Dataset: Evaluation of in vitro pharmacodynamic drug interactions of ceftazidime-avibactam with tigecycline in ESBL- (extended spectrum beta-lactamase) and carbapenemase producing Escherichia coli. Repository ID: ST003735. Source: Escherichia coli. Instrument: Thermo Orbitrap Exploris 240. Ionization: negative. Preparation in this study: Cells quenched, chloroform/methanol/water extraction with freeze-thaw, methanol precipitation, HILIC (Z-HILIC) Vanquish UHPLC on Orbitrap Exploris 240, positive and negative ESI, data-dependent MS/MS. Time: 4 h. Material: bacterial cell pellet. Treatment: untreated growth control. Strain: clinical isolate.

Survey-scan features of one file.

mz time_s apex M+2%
343.3223 43 2.1e5 -
429.3592 43 2.0e5 -
471.4058 43 2.0e5 -
387.3122 43 2.0e5 -
413.3277 43 1.8e5 -
429.3226 43 1.8e5 -
445.3538 43 1.6e5 -
455.3745 43 1.4e5 -
459.4057 43 1.3e5 -
445.3905 43 1.3e5 -
406.2352 44 8.5e5 -
320.1617 44 7.5e5 -
408.2147 44 7.2e5 -
349.2423 44 5.6e5 -
417.2512 44 5.6e5 -
714.5786 44 4.9e5 -
381.3381 44 4.8e5 -
317.1397 44 4.6e5 -
423.3849 44 4.0e5 -
223.1341 44 3.9e5 -
425.3642 44 3.4e5 -
347.2267 44 3.3e5 -
415.3070 44 2.9e5 -
435.2248 44 2.9e5 -
359.2807 44 2.9e5 -
700.5629 44 2.8e5 -
281.2124 44 2.8e5 -
404.2198 44 2.5e5 -
389.2738 44 2.3e5 -
375.3122 44 2.3e5 -
439.3797 44 2.3e5 -
401.2912 44 2.1e5 -
329.2336 44 2.1e5 -
384.3122 44 1.9e5 -
675.7017 44 1.9e5 -
501.4164 44 1.9e5 -
403.2894 44 1.8e5 -
430.3541 44 1.8e5 -
345.2647 44 1.8e5 -
686.5475 44 1.8e5 -
220.1467 44 1.7e5 -
385.3330 44 1.5e5 -
337.3115 44 1.6e6 -
321.2107 44 9.3e5 -
167.8368 44 9.1e5 -
298.1661 44 6.6e5 -
388.2249 44 4.3e5 -
421.2999 44 3.6e5 -
623.5979 44 3.5e5 -
246.1500 44 2.9e5 -
317.2698 44 2.8e5 -
395.3538 44 2.6e5 -
171.8321 44 2.5e5 -
404.2388 44 2.4e5 -
295.1664 44 2.3e5 -
315.2542 44 2.2e5 -
361.2602 44 1.7e5 -
383.3537 44 1.7e5 -
235.1215 44 1.3e5 -
223.0285 45 2.0e6 -
658.5161 45 2.0e6 13
379.2527 45 1.6e6 -
295.2643 45 1.5e6 -
381.2323 45 1.5e6 -
353.2162 45 1.0e6 -
700.4358 45 9.6e5 -
714.4515 45 9.0e5 -
309.2801 45 8.7e5 -
167.1443 45 8.6e5 -
567.5358 45 7.5e5 -
254.1399 45 7.2e5 -
426.2171 45 5.7e5 -
303.2330 45 4.7e5 -
194.0823 45 4.5e5 -
489.3255 45 3.8e5 -
225.1497 45 3.3e5 -
225.0253 45 2.9e5 -
154.0637 45 2.8e5 -
259.2279 45 2.5e5 -
333.2650 45 2.3e5 -
373.2601 45 2.1e5 -
425.4007 45 1.9e5 -
335.2267 45 1.9e5 -
197.0974 45 1.6e5 -
329.2700 45 1.6e5 -
389.2554 45 1.5e5 -
343.2859 45 1.3e5 -
309.1744 46 1.4e6 -
301.2174 46 1.3e6 -
539.5044 46 1.0e6 -
425.2583 46 8.0e5 -
249.1497 46 7.9e5 -
239.1654 46 7.1e5 -
353.2009 46 7.1e5 -
191.1079 46 7.0e5 -
240.0594 46 6.9e5 -
397.2269 46 4.1e5 -
70.8167 46 3.9e5 -
656.5005 46 3.5e5 -
224.0281 46 3.4e5 -
469.2839 46 3.3e5 -
397.3330 46 3.1e5 -
359.2442 46 3.0e5 -
417.2116 46 2.8e5 -
235.1341 46 2.7e5 -
393.2682 46 2.7e5 -
553.5198 46 2.6e5 -
341.3064 46 2.6e5 -
285.1709 46 2.3e5 -
295.1751 46 2.3e5 -
301.2385 46 2.1e5 -
70.8163 46 2.0e5 -
411.3484 46 1.4e5 -
630.4847 46 2.1e6 -
351.2212 46 1.3e6 -
279.2331 46 1.3e6 -
353.3065 46 7.4e5 -
355.3220 46 3.8e5 -
177.0923 46 3.5e5 -
299.2016 46 3.1e5 -
345.2285 46 3.0e5 -
314.1612 46 2.9e5 -
369.3013 46 2.1e5 -
317.2336 46 2.1e5 -
123.9022 46 1.7e5 -
333.2284 46 1.5e5 -
701.4936 46 1.3e5 -
134.8948 47 8.8e5 -
511.4732 47 7.2e5 -
179.1079 47 5.9e5 -
206.1187 47 5.8e5 -
686.4201 47 4.2e5 -
136.8918 47 4.0e5 -
461.2942 47 3.6e5 -
178.1238 47 2.3e5 -
355.2854 47 2.0e5 -
361.1876 47 2.0e5 -
183.0108 47 1.9e5 -
337.2366 47 1.9e5 -
217.1810 47 1.8e5 -
315.2180 47 1.5e5 -
169.0872 47 8.7e5 -
233.0819 47 5.5e5 -
137.0245 47 5.0e5 -
275.2228 47 3.7e5 -
337.1848 47 3.3e5 -
247.1704 47 3.2e5 -
225.1134 47 3.1e5 -
277.2174 47 3.1e5 -
163.0767 47 2.9e5 -
301.2021 47 2.7e5 -
329.0308 47 2.5e5 -
333.2073 47 2.4e5 -
441.2533 47 2.0e5 -
334.1772 47 1.8e5 -
387.2396 47 1.7e5 -
359.2079 47 1.7e5 -
325.2749 48 2.8e5 -
255.2472 48 2.8e5 -
309.1531 48 2.7e5 -
345.1921 48 2.4e5 -
317.1969 48 2.2e5 -
314.1678 48 2.1e5 -
273.2073 48 1.8e5 -
347.2443 48 1.7e5 -
377.2547 48 1.5e5 -
189.0922 48 1.4e5 -
357.1922 48 1.2e5 -
297.2435 49 2.1e6 -
291.2001 49 2.1e6 -
149.0609 49 5.6e5 -
283.1552 49 3.8e5 -
301.1659 49 3.1e5 -
323.1689 49 2.7e5 -
197.1184 49 2.7e5 -
801.5645 49 2.3e5 -
743.4859 49 2.2e5 -
347.2080 49 2.0e5 -
405.2503 49 2.0e5 -
347.1715 49 2.0e5 -
331.2129 49 1.8e5 -
286.2025 49 1.8e5 -
300.2626 49 1.7e5 -
271.1916 49 1.6e5 -
315.1451 49 1.6e5 -
86.0606 49 1.3e5 -
225.1861 49 1.8e6 -
83.0584 49 1.1e6 -
717.4707 49 9.8e5 -
120.9013 49 8.4e5 -
277.1846 49 7.6e5 -
251.1291 49 3.9e5 -
295.2279 49 3.8e5 -
313.2750 49 2.9e5 -
165.0922 49 2.3e5 -
379.2343 49 1.9e5 -
84.7272 49 1.3e5 -
385.2234 49 9.4e4 -
707.4867 50 2.1e6 12
691.4549 50 1.9e6 -
